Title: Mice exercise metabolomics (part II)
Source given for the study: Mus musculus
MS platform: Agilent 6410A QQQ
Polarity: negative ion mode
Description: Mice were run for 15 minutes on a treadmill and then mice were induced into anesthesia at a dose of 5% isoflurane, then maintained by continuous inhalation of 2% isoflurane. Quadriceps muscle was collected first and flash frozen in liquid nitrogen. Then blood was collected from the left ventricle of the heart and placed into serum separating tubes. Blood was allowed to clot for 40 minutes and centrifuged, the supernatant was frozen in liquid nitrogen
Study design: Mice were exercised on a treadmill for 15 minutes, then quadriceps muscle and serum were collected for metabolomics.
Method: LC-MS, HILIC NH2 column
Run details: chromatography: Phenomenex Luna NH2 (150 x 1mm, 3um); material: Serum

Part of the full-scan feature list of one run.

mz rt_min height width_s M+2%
364.898 26.45 1.4e3 123 -
288.924 26.50 2.1e3 34 -
550.776 26.52 1.8e3 128 -
448.997 26.54 1.4e3 24 -
283.275 26.55 1.4e3 11 -
261.139 26.59 1.2e3 12 -
210.938 26.62 2.2e3 36 -
275.890 26.62 1.8e3 65 -
117.006 26.62 1.2e3 20 -
314.890 26.64 1.8e3 11 -
295.898 26.64 1.2e3 58 -
331.009 26.65 2.4e3 8 -
256.970 26.69 1.3e3 56 -
390.974 26.70 1.8e3 49 -
217.112 26.72 1.3e3 10 -
318.157 26.72 1.2e3 15 -
491.304 26.72 1.2e3 14 -
463.283 26.77 1.4e3 13 -
343.084 26.79 1.3e3 10 -
261.135 26.80 1.3e3 5 -
117.008 26.80 1.2e3 32 -
407.284 26.85 2.2e3 21 -
251.107 26.85 1.5e3 12 -
463.291 26.85 1.5e3 8 -
325.194 26.85 1.2e3 10 -
275.118 26.87 2.1e3 43 -
445.288 26.87 1.6e3 15 -
280.994 26.87 1.3e3 95 -
591.339 26.87 1.3e3 23 -
599.378 26.89 1.7e3 17 -
304.179 26.89 1.7e3 70 -
394.984 26.89 1.5e3 27 -
277.135 26.89 1.4e3 38 -
278.164 26.89 1.4e3 35 -
557.335 26.89 1.4e3 9 -
347.213 26.89 1.3e3 16 -
423.283 26.90 2.4e3 43 -
406.255 26.90 1.7e3 37 -
417.264 26.90 1.4e3 12 -
233.108 26.90 1.4e3 12 -
465.294 26.92 1.8e3 23 -
418.262 26.92 1.2e3 36 -
192.079 26.94 2.4e3 229 -
494.980 26.94 2.3e3 8 -
247.062 26.94 2.3e3 11 -
430.983 26.94 1.8e3 10 -
609.362 26.94 1.4e3 20 -
217.109 26.94 1.2e3 4 -
475.308 26.95 2.3e3 36 -
435.285 26.95 2.1e3 25 -
585.348 26.95 1.9e3 8 -
489.296 26.95 1.9e3 24 -
544.974 26.95 1.7e3 7 -
295.171 26.95 1.4e3 10 -
363.210 26.95 1.3e3 11 -
669.453 26.97 1.6e3 10 -
594.971 26.97 1.5e3 9 -
644.966 26.97 1.4e3 8 -
483.300 26.97 1.3e3 11 -
134.982 26.99 1.6e3 206 -
431.248 26.99 1.4e3 10 -
450.306 26.99 1.4e3 6 -
421.240 26.99 1.4e3 12 -
318.161 26.99 1.4e3 83 -
591.347 26.99 1.3e3 6 73
623.375 26.99 1.3e3 39 -
601.346 26.99 1.2e3 14 -
615.362 26.99 1.2e3 22 -
463.285 27.00 2.1e3 9 -
477.288 27.00 1.6e3 8 -
309.186 27.00 1.6e3 13 -
323.197 27.00 1.3e3 8 -
439.123 27.00 1.2e3 16 -
476.329 27.00 1.2e3 13 -
434.302 27.02 2.4e3 50 -
459.305 27.02 2.3e3 8 -
381.238 27.02 1.7e3 13 -
597.368 27.02 1.7e3 14 -
297.158 27.02 1.5e3 9 -
477.294 27.02 1.5e3 11 -
279.243 27.02 1.5e3 12 -
349.203 27.02 1.4e3 35 -
457.295 27.02 1.4e3 17 -
439.284 27.02 1.4e3 10 -
495.276 27.02 1.3e3 4 -
425.266 27.02 1.2e3 13 -
133.007 27.02 1.2e3 44 -
311.179 27.04 2.4e3 9 -
247.066 27.04 2.2e3 54 -
279.170 27.04 2.2e3 29 -
187.107 27.04 1.5e3 6 -
267.244 27.04 1.4e3 6 -
597.357 27.04 1.3e3 30 -
326.039 27.04 1.3e3 37 -
445.290 27.05 1.9e3 11 -
474.292 27.05 1.8e3 9 -
395.246 27.05 1.4e3 9 -
365.222 27.05 1.3e3 20 -
487.285 27.05 1.3e3 10 -
279.240 27.05 1.3e3 12 -
321.212 27.07 1.7e3 8 -
261.140 27.07 1.6e3 15 -
448.281 27.07 1.6e3 35 -
491.292 27.07 1.4e3 9 -
347.204 27.07 1.4e3 13 -
582.374 27.07 1.3e3 30 -
391.239 27.07 1.3e3 8 -
432.273 27.09 2.0e3 55 -
585.341 27.09 1.9e3 18 -
489.292 27.09 1.8e3 30 -
339.203 27.09 1.8e3 24 -
389.210 27.09 1.2e3 21 -
138.945 27.10 1.4e3 9 -
363.207 27.10 1.4e3 13 -
311.304 27.10 1.3e3 11 -
491.299 27.10 1.2e3 14 -
404.240 27.12 1.6e3 63 -
211.074 27.12 1.4e3 126 -
295.174 27.12 1.3e3 7 -
373.199 27.12 1.2e3 10 -
361.205 27.14 1.8e3 6 -
196.919 27.14 1.7e3 6 -
261.137 27.14 1.7e3 18 -
373.205 27.14 1.4e3 20 -
609.370 27.14 1.3e3 7 -
755.460 27.14 1.3e3 47 -
407.277 27.15 1.9e3 8 -
351.223 27.17 2.1e3 51 -
361.198 27.17 1.7e3 62 -
121.038 27.17 1.5e3 115 -
313.937 27.17 1.2e3 14 -
406.258 27.20 1.5e3 7 -
196.916 27.22 1.6e3 41 -
367.366 27.22 1.5e3 22 -
417.083 27.22 1.3e3 23 -
465.296 27.24 2.2e3 12 -
377.097 27.24 1.2e3 34 -
375.203 27.25 1.3e3 15 -
334.156 27.25 1.2e3 12 -
325.033 27.27 1.5e3 55 -
333.167 27.27 1.4e3 26 -
599.371 27.27 1.3e3 24 -
345.179 27.27 1.3e3 17 -
403.215 27.27 1.3e3 20 -
288.922 27.29 2.3e3 63 -
459.305 27.29 1.8e3 8 -
259.130 27.29 1.5e3 14 -
224.175 27.29 1.5e3 109 -
317.167 27.29 1.3e3 11 -
609.357 27.29 1.2e3 20 -
277.141 27.30 1.9e3 76 -
235.123 27.32 1.5e3 12 -
582.370 27.32 1.4e3 22 -
475.301 27.34 1.9e3 16 -
269.255 27.34 1.5e3 12 -
133.008 27.35 1.8e3 41 -
249.040 27.35 1.6e3 11 -
465.282 27.35 1.6e3 18 -
405.224 27.35 1.5e3 24 -
585.333 27.35 1.4e3 6 -
345.018 27.35 1.3e3 7 -
445.281 27.37 1.5e3 15 -
349.192 27.40 1.2e3 19 -
251.129 27.42 1.5e3 6 -
571.325 27.42 1.3e3 17 -
210.979 27.42 1.2e3 25 -
187.107 27.44 1.8e3 74 -
585.342 27.44 1.5e3 17 -
389.201 27.44 1.5e3 23 -
523.284 27.44 1.2e3 30 -
463.274 27.45 1.6e3 10 -
269.253 27.45 1.4e3 12 -
347.197 27.45 1.3e3 23 -
331.000 27.47 2.1e3 24 -
235.121 27.47 1.5e3 28 -
233.107 27.47 1.4e3 10 -
309.186 27.47 1.2e3 11 -
487.282 27.49 1.3e3 27 -
432.266 27.50 2.1e3 21 -
431.242 27.50 1.4e3 7 -
407.208 27.52 1.5e3 11 -
129.064 27.52 1.3e3 76 -
421.223 27.54 1.5e3 14 -
489.286 27.54 1.4e3 7 -
288.925 27.55 1.4e3 17 -
241.119 27.55 1.2e3 28 -
523.292 27.57 1.3e3 17 -
333.170 27.59 1.5e3 18 -
390.256 27.60 1.5e3 40 -
271.101 27.64 2.0e3 17 -
279.167 27.64 1.5e3 14 -
421.232 27.64 1.4e3 14 -
339.195 27.64 1.3e3 31 -
176.937 27.64 1.3e3 8 -
334.160 27.64 1.3e3 87 -
377.201 27.64 1.2e3 14 -
448.274 27.64 1.2e3 30 -
315.163 27.64 1.2e3 22 -
361.195 27.65 1.5e3 15 -
359.191 27.65 1.5e3 27 -
363.198 27.65 1.3e3 41 -
155.076 27.67 2.0e3 25 -
259.127 27.67 1.6e3 26 -
373.198 27.67 1.6e3 5 -
417.238 27.67 1.3e3 19 -
291.132 27.67 1.3e3 9 -
337.210 27.69 1.3e3 19 -
403.213 27.70 1.5e3 23 -
217.112 27.70 1.4e3 50 -
273.136 27.70 1.3e3 16 -
205.065 27.70 1.2e3 111 -
445.266 27.70 1.2e3 6 -
607.381 27.72 1.8e3 76 -
585.334 27.72 1.3e3 20 -
475.291 27.75 1.7e3 14 -
463.264 27.75 1.4e3 23 -
128.044 27.77 1.6e3 125 -
405.220 27.77 1.3e3 29 -
309.187 27.77 1.3e3 22 -
349.196 27.77 1.2e3 18 -
272.893 27.79 1.4e3 24 -
261.138 27.80 1.8e3 28 -
390.261 27.80 1.5e3 8 -
325.033 27.80 1.2e3 14 -
233.108 27.80 1.2e3 14 -
375.199 27.82 1.6e3 44 -
121.036 27.82 1.4e3 13 -
251.128 27.84 1.9e3 14 -
407.213 27.84 1.4e3 16 -
373.201 27.84 1.4e3 11 -
171.111 27.85 1.7e3 15 -
279.165 27.85 1.2e3 16 -
432.267 27.87 1.8e3 27 -
435.263 27.87 1.5e3 6 -
313.940 27.87 1.4e3 59 -
585.327 27.89 1.4e3 12 -
215.100 27.89 1.3e3 16 -
391.214 27.90 1.9e3 31 -
361.198 27.90 1.7e3 43 -
345.175 27.90 1.5e3 10 -
487.281 27.90 1.2e3 13 -
459.296 27.94 1.5e3 7 -
337.208 27.94 1.4e3 21 -
116.937 27.95 1.3e3 105 -
525.279 27.95 1.3e3 17 -
451.248 27.95 1.2e3 11 -
333.170 27.97 1.5e3 7 -
141.023 27.97 1.3e3 36 -
275.118 27.99 2.3e3 7 -
288.923 27.99 1.4e3 7 -
231.096 27.99 1.3e3 13 -
211.075 28.00 1.3e3 15 -
491.281 28.00 1.3e3 6 -
447.266 28.02 2.2e3 8 -
493.272 28.02 1.4e3 26 -
334.164 28.02 1.2e3 12 -
523.282 28.02 1.2e3 19 -
196.919 28.02 1.2e3 21 -
359.188 28.04 1.3e3 16 -
273.136 28.05 1.3e3 10 -
487.270 28.05 1.3e3 9 -
261.140 28.07 1.5e3 10 -
375.195 28.09 1.5e3 6 -
419.228 28.09 1.3e3 11 -
335.908 28.10 1.3e3 11 -
581.353 28.10 1.3e3 31 -
351.223 28.12 1.6e3 6 -
403.210 28.14 1.7e3 45 -
489.285 28.14 1.6e3 33 -
271.107 28.14 1.6e3 15 -
407.219 28.14 1.4e3 10 -
539.285 28.15 1.3e3 16 -
463.254 28.17 1.5e3 15 -
126.914 28.17 1.3e3 104 -
477.265 28.17 1.2e3 11 -
173.087 28.19 2.1e3 16 -
347.183 28.19 2.0e3 7 -
389.203 28.19 1.6e3 14 -
185.092 28.19 1.4e3 42 -
337.214 28.19 1.4e3 6 -
465.277 28.19 1.3e3 27 -
231.100 28.19 1.3e3 11 -
521.277 28.19 1.2e3 22 -
311.174 28.20 1.3e3 19 -
133.008 28.20 1.2e3 23 -
449.274 28.22 1.9e3 30 -
387.209 28.22 1.3e3 13 -
318.160 28.24 1.8e3 38 -
391.208 28.24 1.7e3 6 -
474.293 28.25 1.4e3 31 -
291.136 28.25 1.2e3 7 -
288.924 28.27 1.4e3 9 -
155.076 28.29 1.8e3 26 -
241.120 28.29 1.5e3 48 -
195.044 28.29 1.4e3 14 -
447.265 28.30 2.0e3 6 -
333.170 28.30 1.7e3 7 -
420.024 28.30 1.6e3 53 -
196.913 28.30 1.4e3 24 -
289.134 28.30 1.4e3 12 -
171.112 28.30 1.3e3 12 -
273.137 28.30 1.3e3 7 -
433.283 28.32 2.4e3 20 -
377.206 28.32 1.3e3 33 -
445.254 28.32 1.2e3 9 -
416.274 28.35 1.7e3 83 -
405.215 28.35 1.6e3 26 -
259.129 28.35 1.5e3 22 -
463.264 28.35 1.4e3 20 -
261.137 28.35 1.4e3 8 -
295.173 28.35 1.3e3 70 -
309.186 28.35 1.2e3 7 -
363.191 28.35 1.2e3 18 -
461.276 28.37 1.6e3 14 -
277.140 28.37 1.6e3 17 -
475.294 28.37 1.5e3 9 -
249.039 28.39 1.9e3 17 -
224.927 28.39 1.3e3 30 -
155.077 28.40 1.9e3 32 -
271.101 28.40 1.8e3 7 -
326.042 28.40 1.4e3 116 -
447.259 28.42 1.8e3 27 -
432.267 28.42 1.5e3 39 -
275.119 28.44 2.4e3 30 -
325.035 28.44 1.2e3 38 -
463.255 28.45 1.3e3 13 -
477.259 28.45 1.3e3 31 -
477.270 28.47 1.2e3 14 -
279.169 28.49 1.7e3 32 -
345.170 28.49 1.4e3 41 -
419.217 28.49 1.4e3 9 -
489.277 28.50 1.6e3 10 -
421.225 28.52 1.7e3 52 -
187.106 28.52 1.6e3 47 -
405.218 28.52 1.6e3 12 -
359.194 28.52 1.3e3 8 -
286.109 28.54 1.4e3 6 -
272.893 28.54 1.4e3 32 -
461.277 28.54 1.3e3 8 -
423.224 28.54 1.2e3 9 -
370.876 28.54 1.2e3 51 -
409.214 28.55 1.7e3 90 -
171.110 28.55 1.5e3 18 -
359.185 28.55 1.5e3 32 -
521.277 28.55 1.3e3 16 -
253.227 28.57 2.4e3 12 -
373.197 28.59 1.7e3 14 -
521.284 28.59 1.3e3 32 -
251.134 28.60 2.0e3 18 -
289.133 28.60 1.4e3 20 -
273.131 28.60 1.2e3 15 -
347.185 28.62 1.8e3 84 -
233.933 28.62 1.8e3 75 -
475.281 28.62 1.4e3 15 -
507.282 28.62 1.4e3 8 -
435.239 28.64 1.7e3 24 -
343.185 28.64 1.2e3 32 -
201.085 28.64 1.2e3 10 -
433.278 28.65 1.7e3 20 -
445.244 28.65 1.6e3 12 -
405.223 28.65 1.4e3 4 -
487.270 28.65 1.3e3 19 -
339.195 28.65 1.3e3 18 -
407.209 28.67 1.6e3 8 -
261.140 28.67 1.6e3 36 -
505.276 28.67 1.5e3 16 -
225.089 28.67 1.4e3 9 -
315.164 28.67 1.3e3 15 -
491.284 28.67 1.3e3 16 -
507.285 28.70 1.2e3 9 -
277.139 28.72 1.6e3 10 -
195.044 28.72 1.6e3 17 -
168.972 28.72 1.4e3 64 -
419.219 28.72 1.4e3 12 -
519.276 28.72 1.2e3 5 -
361.194 28.74 1.8e3 6 -
345.173 28.74 1.6e3 7 -
523.288 28.74 1.5e3 78 -
155.080 28.75 1.9e3 8 -
234.932 28.75 1.8e3 72 -
141.023 28.75 1.5e3 25 -
259.124 28.75 1.3e3 10 -
339.189 28.75 1.3e3 8 -
401.208 28.75 1.3e3 9 -
389.199 28.77 2.0e3 13 -
463.256 28.77 1.5e3 9 -
288.922 28.77 1.4e3 51 -
351.225 28.79 2.1e3 18 -
375.190 28.79 1.5e3 6 -
451.240 28.79 1.5e3 21 -
357.198 28.79 1.3e3 12 -
527.285 28.80 1.2e3 50 -
377.201 28.82 1.4e3 7 -
487.274 28.82 1.3e3 7 -
391.210 28.84 2.0e3 45 -
173.084 28.84 1.9e3 13 -
231.096 28.84 1.3e3 12 -
394.984 28.85 1.2e3 86 -
505.270 28.87 1.6e3 23 -
339.195 28.89 1.4e3 13 -
